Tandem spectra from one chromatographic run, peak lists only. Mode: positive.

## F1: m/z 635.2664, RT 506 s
<pre>
"355.074","9999"
"285.013","4096"
"356.075","3366"
"145.070","2556"
"357.069","2313"
"147.050","1781"
"299.065","1328"
"189.096","1315"
"195.051","1154"
"286.012","976"
"633.436","712"
"267.002","612"
"633.475","610"
"373.085","588"
</pre>

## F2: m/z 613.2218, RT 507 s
<pre>
"613.222","9999"
"357.070","167"
"611.411","69"
"358.075","61"
</pre>

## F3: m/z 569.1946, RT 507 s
<pre>
"569.196","9999"
"357.075","165"
"567.390","111"
"566.350","54"
"567.317","53"
"147.049","51"
"287.013","51"
</pre>

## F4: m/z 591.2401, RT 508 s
<pre>
"355.073","9999"
"285.013","5610"
"411.368","5048"
"356.074","2744"
"193.074","2446"
"189.096","2286"
"357.072","1979"
"299.065","1803"
"147.049","1711"
"412.370","1479"
"286.013","1378"
"145.070","1203"
"73.050","1140"
"225.044","1017"
</pre>

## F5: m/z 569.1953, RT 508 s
<pre>
"569.195","9999"
"357.074","190"
"567.386","175"
"565.861","110"
"191.075","80"
"549.318","78"
"125.001","77"
"151.020","72"
"177.114","69"
"358.070","69"
"567.327","65"
"133.089","62"
"566.357","61"
"269.143","60"
</pre>

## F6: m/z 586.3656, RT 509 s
<pre>
"586.366","9999"
"583.395","1767"
"489.345","1484"
"577.404","964"
"367.115","807"
"411.144","807"
"533.372","749"
"584.398","746"
"355.069","730"
"445.319","620"
"455.173","606"
"285.013","548"
"85.104","507"
"411.360","471"
</pre>

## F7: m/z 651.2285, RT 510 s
<pre>
"337.108","9999"
"338.112","2048"
"309.281","1837"
"339.114","352"
</pre>

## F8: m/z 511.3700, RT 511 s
<pre>
"511.366","9999"
"509.350","502"
"371.225","373"
"231.066","348"
"319.226","213"
"508.584","213"
"125.001","200"
"372.228","194"
"89.063","179"
</pre>

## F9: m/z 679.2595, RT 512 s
<pre>
"365.140","9999"
"337.109","3691"
"366.144","2245"
"338.111","635"
"309.282","384"
"367.147","332"
</pre>

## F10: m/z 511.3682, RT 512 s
<pre>
"511.367","9999"
"231.066","527"
"508.592","294"
"89.061","244"
"509.344","236"
"159.117","161"
"125.003","152"
"227.087","142"
"133.099","137"
</pre>

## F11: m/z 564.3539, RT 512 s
<pre>
"207.137","9999"
"564.352","5439"
"309.283","3816"
"207.101","2868"
"251.129","2822"
"165.090","2020"
"267.158","1909"
"208.141","1160"
"310.286","1064"
"249.148","1033"
"489.348","960"
"561.399","743"
"445.322","634"
"252.131","523"
</pre>

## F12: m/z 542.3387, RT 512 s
<pre>
"542.337","9999"
"489.339","1341"
"367.115","1335"
"401.292","1269"
"533.372","1263"
"539.375","1158"
"337.108","929"
"540.395","916"
"499.200","903"
"490.338","897"
"455.168","890"
"445.319","864"
"411.147","857"
"309.278","837"
</pre>

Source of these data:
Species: Homo sapiens
Acquired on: maXis
Preparation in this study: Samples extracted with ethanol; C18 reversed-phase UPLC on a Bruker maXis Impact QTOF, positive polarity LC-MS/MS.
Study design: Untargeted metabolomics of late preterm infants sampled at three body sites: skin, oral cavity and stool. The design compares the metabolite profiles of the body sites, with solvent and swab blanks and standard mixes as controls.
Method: C18 RP-UPLC maXis Impact positive mode
Material: feces
Clinical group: healthy late preterm infant
Repository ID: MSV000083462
